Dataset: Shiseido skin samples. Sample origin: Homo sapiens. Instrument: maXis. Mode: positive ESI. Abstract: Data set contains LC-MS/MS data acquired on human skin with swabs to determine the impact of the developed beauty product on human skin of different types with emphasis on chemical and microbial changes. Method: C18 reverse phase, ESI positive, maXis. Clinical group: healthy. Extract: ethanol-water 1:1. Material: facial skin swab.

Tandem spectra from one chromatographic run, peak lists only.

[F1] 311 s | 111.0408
> 50 %: [88.024; 97.031]
15–50 %: [91.029; 96.010]

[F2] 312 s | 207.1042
> 50 %: [110.975; 144.003; 162.012; 180.016; 183.173; 188.972]
15–50 %: [95.088; 109.100; 125.988; 128.001; 128.986; 129.982; 146.995; 152.954; 164.026; 165.005; 171.995; 178.081; 184.173; 187.089; 190.003; 190.095; 197.095; 197.114; 204.026; 205.104]
≤ 15 %: [86.993; 195.836]

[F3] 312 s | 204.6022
> 50 %: [99.118; 115.973; 128.984; 139.998; 143.994; 178.084; 180.065; 187.147; 188.978; 190.015]
15–50 %: [166.008; 181.007; 183.173; 185.948; 194.824]

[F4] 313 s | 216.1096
> 50 %: [162.009; 196.100; 203.954; 205.099; 208.012]
15–50 %: [95.083; 125.058; 125.989; 128.988; 143.086; 146.996; 165.008; 176.027; 180.022; 184.179; 185.940; 186.003; 191.051; 203.100; 211.012; 212.104]
≤ 15 %: [171.989; 173.921]

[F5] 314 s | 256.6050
> 50 %: [254.096]
15–50 %: [135.081; 136.080; 136.994; 156.084; 169.058; 173.013; 195.021; 203.128; 212.119; 218.938; 219.261; 221.121; 228.122; 232.150; 236.218; 237.026; 248.956]
≤ 15 %: [229.037; 236.084; 245.085; 254.934; 254.968]

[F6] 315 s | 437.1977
> 50 %: [437.197]
15–50 %: [89.059; 93.070; 175.075; 207.911; 211.055; 223.151; 226.122; 227.053; 285.823; 292.902; 293.161; 305.878; 320.875; 322.881; 326.156; 330.888; 331.894; 336.855; 349.901; 352.367; 374.219; 399.147; 405.221; 411.134; 417.051; 435.278; 435.380]

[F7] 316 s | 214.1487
> 50 %: [176.025; 184.941; 200.033; 201.044; 207.062; 211.955; 214.150]
15–50 %: [157.023]

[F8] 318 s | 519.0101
> 50 %: [498.494; 507.494]
15–50 %: [103.076; 117.094; 161.119; 220.113; 301.978; 320.914; 341.664; 343.910; 395.488; 406.703; 426.173; 433.468; 435.293; 446.281; 451.498; 453.952; 461.056; 473.306; 476.988; 483.793; 504.043; 508.005; 510.005; 516.080; 516.972; 517.294]

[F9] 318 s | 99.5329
> 50 %: [88.024; 97.031]
15–50 %: [79.018]
≤ 15 %: [80.990; 91.077]

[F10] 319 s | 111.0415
> 50 %: [88.024]
15–50 %: [79.019; 87.003; 97.028; 99.017; 100.032; 102.034]

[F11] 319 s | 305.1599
> 50 %: [305.160]
≤ 15 %: [188.972; 194.100; 196.120; 202.104; 212.922; 232.916; 240.898; 245.148; 267.885; 269.923; 288.934; 290.023; 295.926]

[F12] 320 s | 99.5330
> 50 %: [88.024; 97.030]
15–50 %: [79.018]
≤ 15 %: [79.113; 85.068; 87.005]

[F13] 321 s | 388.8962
> 50 %: [308.905; 316.849; 332.866; 368.888; 370.880; 386.896]
15–50 %: [95.084; 221.096; 254.876; 263.085; 280.941; 290.901; 308.710; 310.921; 312.875; 313.379; 314.840; 320.902; 334.852; 335.105; 348.854; 359.866; 369.199; 370.380; 371.372; 378.880; 379.047; 386.257]

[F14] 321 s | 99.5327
> 50 %: [88.024]
15–50 %: [79.019; 97.028]
≤ 15 %: [80.993; 82.012; 88.865]

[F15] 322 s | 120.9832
> 50 %: [84.960]
15–50 %: [102.972; 120.980]
≤ 15 %: [92.003; 100.031; 102.016; 103.028]

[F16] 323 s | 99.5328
> 50 %: [79.019; 88.024; 97.029]
15–50 %: [87.005; 97.005]
≤ 15 %: [80.993; 91.022]

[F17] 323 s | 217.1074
> 50 %: [217.107]
15–50 %: [105.035; 197.013; 215.022]
≤ 15 %: [109.101; 142.993; 158.073; 160.992; 179.006; 184.094; 191.173; 194.011; 198.018]

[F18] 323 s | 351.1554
> 50 %: [351.153]
15–50 %: [315.131; 333.143; 349.187]
≤ 15 %: [225.889; 227.127; 249.060; 255.943; 273.024; 283.270; 287.185; 290.845; 290.897; 294.876; 295.862; 299.164; 301.093; 307.088; 311.128; 330.910; 332.222; 332.890; 333.367; 339.404; 339.903; 340.888; 342.014; 344.143]

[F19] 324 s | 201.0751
> 50 %: [201.072]
≤ 15 %: [194.916]

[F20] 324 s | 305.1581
> 50 %: [305.157]
≤ 15 %: [95.086; 105.036; 245.075; 258.904; 259.156; 263.909; 289.142; 298.033; 303.234]

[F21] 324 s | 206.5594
> 50 %: [105.033]
15–50 %: [160.991; 179.001; 197.010; 204.050]
≤ 15 %: [107.041; 170.974; 188.971; 191.059; 195.055; 200.982; 205.023]

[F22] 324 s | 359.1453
> 50 %: [341.131; 359.142]
15–50 %: [190.953; 323.119; 342.137]
≤ 15 %: [99.013; 136.923; 138.919; 154.931; 172.943; 192.952; 208.965; 228.892; 237.896; 244.175; 271.924; 305.106; 306.111; 308.848; 324.121; 341.378; 343.131; 344.876; 346.887; 350.318; 352.792; 357.058; 357.168]

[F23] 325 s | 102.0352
> 50 %: [88.024; 97.030]
15–50 %: [84.959; 89.044]
≤ 15 %: [89.078]

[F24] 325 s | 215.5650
> 50 %: [105.036]
15–50 %: [84.957; 155.936; 193.946; 195.048]
≤ 15 %: [196.971; 205.074; 207.196]

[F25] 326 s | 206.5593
> 50 %: [105.034]
15–50 %: [134.002; 149.015; 173.019; 179.002; 188.934; 188.971; 197.013; 198.017]
≤ 15 %: [170.956]

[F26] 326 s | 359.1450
> 50 %: [341.129; 359.141]
15–50 %: [190.954]
≤ 15 %: [91.051; 154.932; 172.944; 174.959; 180.931; 208.960; 230.935; 241.148; 244.915; 261.174; 262.911; 264.220; 271.926; 271.999; 278.861; 305.110; 323.119; 325.120; 329.884; 333.161; 342.127; 342.154; 343.126; 343.186; 352.152]

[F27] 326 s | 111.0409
> 50 %: [79.017; 88.024; 97.028; 109.036]

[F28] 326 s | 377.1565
> 50 %: [341.130; 359.142]
≤ 15 %: [136.924; 154.934; 166.933; 172.941; 190.954; 192.876; 226.215; 236.862; 274.876; 278.857; 283.083; 290.896; 291.902; 294.997; 298.163; 305.108; 323.117; 332.898; 342.134; 343.127; 350.915; 358.248; 359.191; 360.160; 361.132; 375.162]

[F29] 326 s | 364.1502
> 50 %: [341.140; 359.139]
15–50 %: [95.088; 133.107; 172.946; 177.068; 190.956; 249.144; 263.106; 265.057; 290.904; 298.176; 330.865; 337.879; 339.103; 342.138; 344.165; 344.893; 346.877; 355.721]
≤ 15 %: [192.881; 283.089; 300.923; 323.120; 342.689; 349.881; 352.148; 362.287]

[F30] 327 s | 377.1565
> 50 %: [323.119; 341.126; 359.140; 377.152]
15–50 %: [123.116; 190.954; 217.040; 257.075; 278.696; 288.920; 305.103; 305.138; 306.115; 312.885; 316.163; 322.876; 328.924; 333.139; 341.167; 342.131; 352.154; 353.136; 359.106; 359.213; 359.888; 360.146; 372.789; 375.198]

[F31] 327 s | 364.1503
> 50 %: [341.130]
15–50 %: [95.085; 190.106; 190.954; 196.911; 231.980; 264.919; 344.175; 349.201; 359.141; 359.175]
≤ 15 %: [99.008; 160.950; 172.945; 194.947; 195.069; 208.966; 230.167; 270.198; 282.834; 308.847; 321.159; 323.113; 326.874; 335.129; 338.919; 343.160; 360.134]

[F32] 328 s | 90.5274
> 50 %: [88.024]
15–50 %: [79.018]
≤ 15 %: [85.926; 87.918]

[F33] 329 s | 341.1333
> 50 %: [172.940; 181.008; 225.897; 233.896; 240.227; 243.168; 274.884; 276.855; 277.088; 305.109; 320.884; 323.011; 323.161; 329.897; 339.243]
15–50 %: [154.930; 190.953; 210.006; 229.203; 280.965; 294.903; 307.157; 323.050; 323.844; 324.117; 338.868; 338.911]
≤ 15 %: [308.901]

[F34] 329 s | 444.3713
> 50 %: [444.370]
15–50 %: [125.100; 247.099; 253.915; 320.890; 325.278; 353.394; 356.812; 374.806]
≤ 15 %: [109.100; 111.115; 183.150; 189.060; 205.136; 243.098; 244.909; 262.913; 272.923; 277.254; 311.282; 322.313; 326.258; 333.671; 360.837; 399.985; 405.228; 424.843; 433.032]

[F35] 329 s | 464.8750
> 50 %: [237.979; 292.913; 296.364; 334.321; 392.835; 398.360; 428.852]
15–50 %: [160.085; 183.102; 191.027; 202.027; 227.049; 235.093; 281.083; 319.170; 334.852; 350.874; 359.363; 360.797; 390.853; 394.792; 410.832; 429.852; 444.973; 446.856; 458.236; 458.855; 464.874]

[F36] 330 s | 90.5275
> 50 %: [88.023]
15–50 %: [79.019]
≤ 15 %: [80.202]

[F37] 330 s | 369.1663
> 50 %: [351.150]
15–50 %: [268.263; 352.162; 369.163]
≤ 15 %: [133.066; 214.930; 234.863; 235.082; 251.173; 255.965; 267.165; 269.179; 271.091; 279.922; 280.927; 287.197; 289.194; 300.878; 307.266; 315.128; 315.151; 317.338; 333.154; 343.856; 351.420; 353.167; 361.706; 367.243]

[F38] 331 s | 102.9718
> 50 %: [84.959]
15–50 %: [88.024; 97.031; 102.971]

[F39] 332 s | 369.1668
> 50 %: [351.150]
15–50 %: [287.189; 333.143; 352.158; 369.162]
≤ 15 %: [175.940; 176.980; 194.949; 268.266; 277.041; 279.166; 288.188; 309.909; 315.130; 315.209; 316.142; 317.882; 321.128; 322.130; 326.691; 334.124; 336.889; 348.110; 351.202; 352.921; 353.155; 359.864; 361.178]

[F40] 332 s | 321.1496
> 50 %: [321.147]
15–50 %: [277.096; 319.245]
≤ 15 %: [83.085; 97.026; 134.999; 156.077; 187.912; 232.938; 241.940; 246.882; 251.077; 254.878; 267.180; 272.882; 274.894; 274.987; 298.997; 304.156; 304.902; 311.387; 313.057; 319.224]

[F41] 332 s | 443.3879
> 50 %: [322.278; 354.299; 411.357]
15–50 %: [143.086; 187.150; 241.071; 248.140; 262.233; 271.928; 294.277; 315.234; 321.174; 321.291; 323.276; 355.292; 405.843; 411.400; 412.368; 425.376; 440.793]
≤ 15 %: [118.000; 127.102; 165.115; 184.025; 380.323; 398.009; 420.475; 423.019]

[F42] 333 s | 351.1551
> 50 %: [351.151]
15–50 %: [333.141]
≤ 15 %: [97.106; 140.038; 207.173; 241.153; 251.170; 264.872; 269.180; 270.193; 277.169; 283.164; 285.169; 287.189; 289.235; 305.196; 315.131; 315.180; 316.129; 316.294; 320.915; 323.394; 332.883; 333.336; 333.401; 334.143; 335.145; 349.184]

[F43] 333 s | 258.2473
> 50 %: [76.074; 135.081; 185.898; 204.876; 240.229; 241.215; 243.062]
15–50 %: [76.103; 174.092; 213.113; 240.904]

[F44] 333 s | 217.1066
> 50 %: [217.106]
15–50 %: [185.043]
≤ 15 %: [157.076; 174.978; 175.975; 198.958]

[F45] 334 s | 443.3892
> 50 %: [411.354]
15–50 %: [97.103; 121.095; 185.130; 223.061; 230.930; 232.124; 233.175; 244.916; 262.915; 282.251; 322.276; 326.977; 364.135; 368.359; 383.136; 383.212; 387.177; 392.128; 396.846; 420.863; 422.496; 425.297; 425.845; 426.836; 429.173; 429.337; 432.117]

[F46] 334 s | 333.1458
> 50 %: [214.945; 282.032; 290.891; 333.145]
15–50 %: [83.087; 136.005; 150.065; 224.238; 235.906; 245.874; 269.182; 278.257; 287.189; 288.201; 289.200; 307.154; 310.794; 310.901; 313.937; 314.186; 314.823; 318.122; 331.205]
≤ 15 %: [219.142; 232.206; 315.139]

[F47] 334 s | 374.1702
> 50 %: [351.148]
15–50 %: [162.020; 315.134; 333.147]
≤ 15 %: [97.094; 130.978; 196.219; 219.115; 224.126; 241.142; 252.166; 255.230; 269.268; 287.208; 302.815; 305.087; 338.412; 351.367; 352.146; 353.145; 358.297; 360.890; 369.167; 371.125; 371.891; 372.216; 372.308; 374.175]

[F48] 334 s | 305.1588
> 50 %: [305.159]
≤ 15 %: [151.083; 175.031; 240.099; 249.104; 270.881; 279.888; 282.936; 286.942; 295.922; 296.050; 303.134]

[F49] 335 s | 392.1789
> 50 %: [351.152]
15–50 %: [95.085; 111.118; 171.015; 173.120; 175.113; 245.055; 263.093; 268.261; 283.092; 287.194; 288.193; 298.142; 316.349; 319.093; 329.360; 333.148; 340.387; 351.194; 352.156; 352.190; 353.147; 356.145; 369.155; 374.173; 378.116; 389.156; 389.887]

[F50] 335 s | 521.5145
> 50 %: [321.931; 498.482; 507.494]
15–50 %: [89.058; 110.074; 133.086; 147.093; 191.102; 203.183; 240.012; 246.925; 260.114; 319.218; 336.839; 349.903; 356.668; 366.878; 368.877; 380.678; 402.219; 447.188; 453.295; 498.600; 499.476; 501.803; 508.022; 516.512; 519.372]

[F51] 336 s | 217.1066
> 50 %: [217.107]
≤ 15 %: [156.971; 174.936; 174.977; 181.012; 182.940; 200.019; 204.955; 215.073]
